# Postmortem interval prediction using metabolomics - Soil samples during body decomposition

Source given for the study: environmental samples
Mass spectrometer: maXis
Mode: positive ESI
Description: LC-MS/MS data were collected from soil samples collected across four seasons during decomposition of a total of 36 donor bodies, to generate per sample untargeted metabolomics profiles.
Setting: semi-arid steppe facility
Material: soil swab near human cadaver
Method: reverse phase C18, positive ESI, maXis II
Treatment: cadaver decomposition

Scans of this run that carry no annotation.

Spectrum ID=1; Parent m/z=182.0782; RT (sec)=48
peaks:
96.968 (13.6)
97.967 (21.3)
108.089 (15.2)
122.063 (9.9)
127.120 (9.3)
138.038 (12.0)
141.956 (19.2)
153.089 (9.9)
156.038 (11.5)
159.969 (84.3)
167.061 (13.9)
177.987 (10.9)
182.079 (100.0)
$$$$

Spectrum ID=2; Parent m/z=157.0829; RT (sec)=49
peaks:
95.082 (17.8)
96.056 (21.7)
110.109 (15.5)
125.009 (20.4)
146.966 (11.7)
157.086 (100.0)
$$$$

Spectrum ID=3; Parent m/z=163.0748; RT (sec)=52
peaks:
105.032 (16.1)
163.075 (100.0)
$$$$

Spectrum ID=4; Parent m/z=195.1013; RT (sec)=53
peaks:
89.051 (17.4)
135.101 (30.7)
179.105 (26.5)
189.053 (21.2)
195.103 (100.0)
$$$$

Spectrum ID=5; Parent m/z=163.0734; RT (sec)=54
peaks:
90.030 (25.9)
105.035 (21.7)
117.961 (8.6)
119.093 (19.3)
142.037 (7.6)
163.072 (100.0)
$$$$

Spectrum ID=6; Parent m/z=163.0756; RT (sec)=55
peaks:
85.058 (2.0)
105.017 (6.4)
105.036 (20.5)
106.036 (5.0)
145.084 (4.4)
163.078 (100.0)
$$$$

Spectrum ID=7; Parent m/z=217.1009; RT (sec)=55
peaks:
93.069 (18.0)
105.037 (100.0)
127.015 (13.7)
137.097 (25.2)
151.963 (26.6)
161.985 (13.7)
173.134 (39.6)
197.988 (25.2)
207.051 (17.3)
215.025 (33.1)
$$$$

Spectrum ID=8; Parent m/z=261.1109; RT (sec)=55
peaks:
99.018 (50.0)
105.076 (74.3)
153.094 (100.0)
189.104 (64.9)
203.036 (66.2)
243.160 (63.5)
257.054 (25.7)
$$$$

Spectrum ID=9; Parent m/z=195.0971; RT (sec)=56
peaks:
106.981 (100.0)
107.047 (22.4)
133.086 (34.5)
170.978 (93.1)
181.217 (31.0)
$$$$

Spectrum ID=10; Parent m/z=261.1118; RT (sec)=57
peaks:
111.025 (93.9)
161.054 (78.5)
172.981 (81.6)
189.050 (76.9)
209.928 (24.6)
214.145 (75.4)
221.014 (67.7)
225.175 (84.6)
227.165 (80.0)
234.090 (40.0)
243.127 (100.0)
243.160 (72.3)
244.135 (93.9)
$$$$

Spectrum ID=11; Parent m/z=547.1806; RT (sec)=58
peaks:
233.078 (24.0)
337.062 (33.6)
337.105 (100.0)
337.662 (3.3)
338.104 (29.2)
340.088 (6.3)
365.120 (6.3)
366.145 (5.2)
377.045 (7.4)
411.078 (4.4)
429.195 (3.7)
501.014 (5.8)
525.090 (3.3)
529.499 (4.3)
$$$$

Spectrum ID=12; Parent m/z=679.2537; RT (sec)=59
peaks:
243.088 (1.9)
253.044 (2.5)
337.063 (10.5)
337.106 (57.5)
338.110 (6.3)
338.146 (2.0)
338.232 (3.1)
362.774 (1.9)
365.135 (100.0)
366.042 (3.0)
366.138 (19.7)
367.144 (2.3)
397.133 (1.9)
434.975 (1.9)
$$$$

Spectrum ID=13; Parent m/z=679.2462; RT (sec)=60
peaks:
150.037 (1.7)
190.055 (2.0)
281.000 (1.8)
337.008 (2.2)
337.103 (52.4)
338.066 (4.2)
338.105 (9.5)
339.114 (4.0)
342.178 (1.7)
365.135 (100.0)
366.142 (39.7)
367.132 (3.4)
372.989 (2.5)
582.145 (3.2)
$$$$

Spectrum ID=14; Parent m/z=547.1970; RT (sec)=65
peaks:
149.983 (3.8)
233.067 (16.1)
337.017 (4.3)
337.101 (100.0)
338.000 (5.1)
338.065 (5.1)
338.110 (18.3)
339.097 (4.7)
365.145 (5.2)
422.056 (5.1)
440.149 (5.9)
486.067 (4.1)
511.172 (4.1)
540.060 (5.8)
$$$$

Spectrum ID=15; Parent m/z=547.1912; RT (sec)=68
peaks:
233.068 (11.6)
234.072 (4.3)
260.852 (3.2)
261.120 (3.5)
265.066 (3.9)
271.127 (3.9)
337.007 (4.4)
337.102 (100.0)
338.109 (22.9)
339.108 (6.1)
358.092 (8.5)
364.953 (4.5)
417.085 (5.9)
485.140 (4.1)
$$$$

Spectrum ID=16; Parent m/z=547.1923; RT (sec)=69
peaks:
212.970 (4.5)
225.100 (6.9)
233.076 (6.5)
254.940 (4.6)
283.017 (5.8)
311.196 (5.6)
335.919 (5.0)
336.987 (5.7)
337.011 (11.6)
337.100 (100.0)
338.102 (34.8)
355.160 (4.8)
365.117 (5.1)
365.140 (5.5)
$$$$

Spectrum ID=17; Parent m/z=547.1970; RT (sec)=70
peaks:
212.888 (3.3)
233.079 (16.0)
249.099 (3.9)
253.094 (4.4)
283.020 (2.6)
337.000 (3.7)
337.105 (100.0)
338.109 (35.9)
339.109 (6.9)
365.094 (2.9)
365.118 (2.3)
405.118 (2.7)
501.249 (4.7)
507.970 (8.3)
$$$$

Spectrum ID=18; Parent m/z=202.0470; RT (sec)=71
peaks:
109.090 (14.1)
167.085 (16.1)
176.969 (11.3)
183.054 (17.5)
185.080 (16.6)
202.049 (100.0)
$$$$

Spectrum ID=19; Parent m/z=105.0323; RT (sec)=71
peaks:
94.860 (13.3)
105.032 (100.0)
$$$$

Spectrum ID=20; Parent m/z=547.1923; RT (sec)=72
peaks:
212.979 (2.9)
213.001 (3.6)
233.075 (14.1)
267.987 (2.3)
331.216 (2.3)
337.036 (3.6)
337.106 (100.0)
338.106 (11.7)
365.125 (5.2)
366.131 (3.4)
467.176 (2.0)
468.094 (4.4)
494.962 (2.1)
508.176 (3.1)
$$$$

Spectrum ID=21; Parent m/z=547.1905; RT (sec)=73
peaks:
156.912 (3.0)
169.010 (4.0)
233.081 (16.7)
336.975 (6.5)
337.023 (9.9)
337.103 (100.0)
337.375 (1.8)
338.085 (6.4)
338.110 (12.6)
339.080 (4.1)
409.069 (3.1)
411.979 (1.7)
532.219 (4.1)
545.073 (2.2)
$$$$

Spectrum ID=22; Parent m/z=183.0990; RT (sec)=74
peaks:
97.970 (21.2)
123.048 (16.5)
126.997 (24.6)
157.080 (22.0)
159.941 (34.7)
159.970 (100.0)
160.064 (7.2)
160.977 (17.4)
164.053 (15.2)
165.057 (16.1)
166.943 (19.5)
177.975 (31.4)
179.958 (11.9)
$$$$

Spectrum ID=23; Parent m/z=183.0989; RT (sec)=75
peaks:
110.009 (8.1)
115.035 (33.1)
125.054 (33.8)
139.039 (47.1)
142.950 (31.6)
148.975 (26.5)
149.057 (48.5)
159.968 (100.0)
165.083 (20.6)
167.063 (50.7)
$$$$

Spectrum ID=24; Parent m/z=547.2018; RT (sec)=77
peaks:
84.902 (5.6)
164.083 (5.7)
183.092 (6.1)
204.036 (5.2)
232.946 (6.0)
233.078 (28.2)
336.971 (7.3)
337.026 (9.2)
337.102 (100.0)
338.101 (27.3)
365.132 (8.1)
366.131 (5.5)
407.062 (5.5)
408.042 (5.4)
$$$$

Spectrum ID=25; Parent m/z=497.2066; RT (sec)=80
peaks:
238.031 (3.8)
247.088 (1.9)
261.113 (2.0)
316.714 (2.2)
334.999 (3.8)
336.961 (3.0)
337.043 (15.3)
337.107 (100.0)
338.000 (6.1)
338.050 (5.9)
338.111 (21.3)
339.107 (5.6)
424.056 (2.6)
495.152 (3.4)
$$$$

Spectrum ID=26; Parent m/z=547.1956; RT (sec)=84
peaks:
198.790 (5.4)
227.102 (8.2)
232.967 (13.1)
233.088 (7.5)
234.037 (8.8)
239.998 (6.3)
280.034 (6.6)
337.102 (100.0)
338.101 (27.4)
338.115 (32.9)
347.123 (7.8)
355.188 (7.5)
365.134 (12.2)
456.936 (7.8)
$$$$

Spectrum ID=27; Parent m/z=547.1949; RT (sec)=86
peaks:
233.079 (17.0)
234.085 (4.1)
239.005 (4.2)
261.094 (4.4)
268.029 (3.8)
291.024 (3.8)
301.020 (4.0)
337.030 (5.4)
337.102 (100.0)
338.109 (14.6)
339.240 (4.4)
356.064 (5.7)
407.056 (3.9)
511.152 (4.0)
$$$$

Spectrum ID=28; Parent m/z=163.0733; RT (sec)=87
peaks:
85.961 (26.7)
105.031 (23.7)
163.072 (100.0)
$$$$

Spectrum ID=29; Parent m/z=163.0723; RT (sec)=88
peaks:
105.038 (16.4)
135.044 (9.7)
163.075 (100.0)
$$$$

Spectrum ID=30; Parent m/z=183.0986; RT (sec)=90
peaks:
105.072 (15.6)
159.147 (3.2)
159.968 (20.3)
183.097 (100.0)
$$$$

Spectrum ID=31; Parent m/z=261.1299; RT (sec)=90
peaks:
86.095 (76.5)
107.086 (48.3)
132.102 (100.0)
148.938 (76.5)
199.117 (57.6)
203.039 (67.1)
203.179 (42.4)
215.010 (53.0)
243.010 (47.1)
244.106 (47.1)
245.168 (41.2)
$$$$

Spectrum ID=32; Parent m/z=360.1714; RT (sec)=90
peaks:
91.054 (8.3)
105.032 (11.9)
155.117 (2.0)
163.037 (9.2)
163.051 (14.2)
163.076 (100.0)
164.081 (14.3)
166.131 (1.7)
220.874 (5.4)
221.114 (4.5)
273.077 (7.6)
318.192 (4.0)
343.131 (9.4)
357.236 (2.6)
$$$$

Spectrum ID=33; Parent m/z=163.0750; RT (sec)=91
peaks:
105.027 (16.4)
163.075 (100.0)
$$$$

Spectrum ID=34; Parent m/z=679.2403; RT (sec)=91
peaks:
124.852 (2.2)
244.957 (1.8)
295.192 (2.3)
337.046 (9.0)
337.103 (47.4)
338.106 (9.9)
339.107 (2.2)
365.133 (100.0)
366.079 (5.6)
366.136 (22.9)
367.022 (1.9)
367.151 (3.7)
368.145 (2.4)
631.267 (2.3)
$$$$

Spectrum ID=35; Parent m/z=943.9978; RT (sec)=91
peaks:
337.073 (8.7)
337.103 (12.8)
439.113 (6.0)
539.407 (11.2)
545.913 (6.0)
546.974 (8.1)
713.136 (7.7)
715.917 (5.6)
748.987 (9.7)
805.130 (6.6)
886.003 (6.2)
910.089 (7.7)
923.101 (5.6)
943.988 (100.0)
$$$$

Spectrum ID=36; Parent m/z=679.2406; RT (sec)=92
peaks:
261.105 (4.4)
336.993 (2.7)
337.029 (4.3)
337.101 (60.8)
338.051 (4.9)
338.080 (3.9)
338.118 (3.1)
357.169 (2.8)
365.031 (6.4)
365.134 (100.0)
366.092 (9.3)
366.137 (24.2)
367.138 (5.7)
510.250 (3.2)
$$$$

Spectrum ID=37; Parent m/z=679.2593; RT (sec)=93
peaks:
163.066 (2.1)
215.029 (2.2)
337.017 (3.2)
337.103 (56.6)
338.100 (8.4)
362.210 (2.7)
363.207 (2.5)
365.133 (100.0)
366.140 (35.4)
367.114 (2.1)
367.143 (4.6)
435.164 (2.9)
544.821 (2.1)
573.030 (2.4)
$$$$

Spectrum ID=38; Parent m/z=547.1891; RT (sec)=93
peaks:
207.007 (4.8)
233.021 (4.4)
233.075 (17.2)
287.019 (4.3)
337.103 (100.0)
337.146 (3.6)
338.056 (4.2)
338.108 (20.7)
347.131 (3.7)
385.091 (4.4)
451.028 (3.2)
510.234 (3.7)
514.190 (3.6)
528.971 (4.7)
$$$$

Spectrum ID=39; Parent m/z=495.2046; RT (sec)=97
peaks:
129.067 (2.2)
181.083 (3.9)
219.008 (1.7)
224.064 (3.5)
233.093 (5.6)
247.036 (4.2)
261.102 (3.0)
337.047 (10.6)
337.104 (100.0)
337.995 (3.7)
338.099 (15.1)
339.071 (3.9)
339.104 (6.1)
340.218 (3.3)
$$$$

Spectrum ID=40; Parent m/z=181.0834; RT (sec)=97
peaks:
108.953 (7.0)
139.925 (5.2)
141.961 (6.1)
155.073 (4.7)
159.968 (13.0)
181.081 (100.0)
$$$$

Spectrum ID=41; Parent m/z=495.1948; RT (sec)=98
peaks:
181.094 (3.9)
221.040 (4.6)
253.034 (5.4)
279.135 (3.7)
291.046 (6.2)
294.930 (4.6)
305.175 (6.3)
334.384 (4.0)
336.968 (5.2)
337.050 (11.6)
337.105 (100.0)
338.109 (42.4)
339.109 (5.2)
493.286 (5.4)
$$$$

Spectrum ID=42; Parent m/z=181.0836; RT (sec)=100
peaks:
159.914 (4.4)
159.971 (14.1)
165.069 (5.9)
181.080 (100.0)
$$$$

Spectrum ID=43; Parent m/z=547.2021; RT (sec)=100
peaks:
213.986 (3.4)
233.036 (3.9)
233.073 (25.5)
235.094 (3.2)
250.908 (4.3)
336.953 (4.2)
337.020 (5.7)
337.053 (13.6)
337.104 (100.0)
338.106 (24.3)
340.114 (3.4)
365.098 (5.7)
418.117 (3.5)
433.913 (3.2)
$$$$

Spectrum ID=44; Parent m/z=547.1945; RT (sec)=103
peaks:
222.009 (5.3)
222.050 (5.5)
233.076 (20.1)
247.109 (6.0)
308.107 (4.5)
333.148 (4.1)
336.998 (4.9)
337.103 (100.0)
338.072 (6.8)
338.102 (26.0)
339.116 (4.1)
352.276 (3.9)
454.959 (3.7)
511.203 (4.2)
$$$$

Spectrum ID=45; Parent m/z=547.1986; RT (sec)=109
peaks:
115.963 (5.8)
233.006 (3.4)
233.074 (10.6)
333.072 (8.3)
337.020 (9.7)
337.103 (100.0)
337.921 (4.4)
338.090 (26.8)
339.084 (5.7)
365.146 (17.2)
366.157 (7.6)
511.141 (4.9)
524.985 (5.6)
526.508 (3.1)
$$$$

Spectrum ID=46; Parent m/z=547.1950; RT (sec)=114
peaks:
233.035 (5.0)
233.076 (15.0)
267.126 (5.7)
336.925 (5.4)
337.013 (9.1)
337.103 (100.0)
338.075 (10.6)
338.112 (25.4)
338.158 (5.8)
345.188 (7.7)
355.049 (5.7)
368.149 (4.9)
500.010 (6.2)
503.046 (5.3)
$$$$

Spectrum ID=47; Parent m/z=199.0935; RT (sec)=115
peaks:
97.066 (16.2)
99.035 (3.6)
105.034 (15.9)
167.064 (12.9)
181.017 (13.5)
181.056 (14.6)
197.005 (13.7)
199.090 (100.0)
$$$$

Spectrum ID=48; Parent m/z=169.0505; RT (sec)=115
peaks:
97.052 (44.2)
141.058 (83.1)
151.089 (100.0)
$$$$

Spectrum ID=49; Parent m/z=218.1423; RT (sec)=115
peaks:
105.035 (37.3)
160.991 (9.4)
183.040 (8.1)
183.102 (100.0)
184.085 (11.6)
184.106 (24.2)
199.113 (7.8)
199.180 (7.9)
201.119 (22.4)
211.768 (3.3)
215.021 (18.5)
216.024 (6.8)
218.143 (7.8)
$$$$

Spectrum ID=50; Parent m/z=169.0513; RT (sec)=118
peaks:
99.044 (12.5)
109.024 (12.5)
139.064 (12.5)
141.029 (20.6)
141.047 (33.6)
151.059 (8.6)
154.164 (3.3)
169.051 (100.0)
$$$$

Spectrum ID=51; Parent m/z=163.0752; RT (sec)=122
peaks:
105.030 (100.0)
121.100 (74.6)
$$$$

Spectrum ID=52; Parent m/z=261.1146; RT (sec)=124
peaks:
127.105 (12.1)
144.071 (10.9)
145.997 (10.9)
146.041 (11.7)
179.013 (19.2)
190.113 (12.4)
196.134 (16.7)
201.009 (12.4)
201.061 (17.7)
207.138 (11.9)
214.125 (11.4)
218.065 (12.1)
231.110 (13.1)
261.115 (100.0)
$$$$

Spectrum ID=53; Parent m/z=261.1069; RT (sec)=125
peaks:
100.041 (8.8)
146.042 (23.6)
189.008 (9.2)
189.122 (7.8)
214.149 (9.6)
217.034 (11.0)
223.025 (8.0)
225.143 (14.8)
226.119 (8.0)
228.140 (11.8)
235.047 (12.0)
241.030 (9.6)
242.075 (9.6)
261.105 (100.0)
$$$$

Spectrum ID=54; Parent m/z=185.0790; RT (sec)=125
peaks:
96.059 (27.0)
123.083 (26.5)
149.082 (23.0)
154.063 (54.9)
162.013 (27.0)
166.123 (44.2)
167.061 (38.1)
185.077 (100.0)
$$$$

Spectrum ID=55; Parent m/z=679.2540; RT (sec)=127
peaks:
187.001 (1.4)
243.090 (3.0)
294.013 (1.3)
336.980 (1.4)
337.022 (1.8)
337.101 (52.4)
338.105 (11.8)
339.098 (3.0)
363.972 (1.5)
365.137 (100.0)
366.078 (4.9)
366.137 (16.3)
367.140 (7.6)
552.940 (1.6)
$$$$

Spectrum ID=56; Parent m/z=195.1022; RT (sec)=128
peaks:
123.076 (82.2)
150.091 (100.0)
$$$$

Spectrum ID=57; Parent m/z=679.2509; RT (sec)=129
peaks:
185.084 (1.5)
267.052 (1.2)
272.106 (1.2)
275.027 (1.3)
305.108 (1.3)
315.061 (1.4)
337.041 (2.9)
337.100 (40.5)
338.103 (11.1)
365.134 (100.0)
366.070 (2.5)
366.139 (19.0)
367.079 (1.4)
367.128 (4.1)
$$$$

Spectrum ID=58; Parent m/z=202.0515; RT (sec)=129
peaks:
95.071 (97.2)
96.095 (47.7)
99.080 (47.7)
110.101 (50.5)
110.974 (55.1)
183.064 (11.2)
183.097 (100.0)
185.110 (43.0)
187.087 (39.3)
$$$$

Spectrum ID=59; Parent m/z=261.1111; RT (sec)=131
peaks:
145.021 (23.1)
165.076 (100.0)
171.113 (70.8)
187.055 (67.7)
196.137 (61.5)
199.093 (64.6)
207.050 (61.5)
207.137 (78.4)
225.146 (98.5)
225.199 (27.7)
227.040 (44.6)
242.153 (44.6)
258.741 (27.7)
259.047 (61.5)
$$$$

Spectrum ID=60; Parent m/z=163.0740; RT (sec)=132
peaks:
105.034 (100.0)
161.055 (36.3)
$$$$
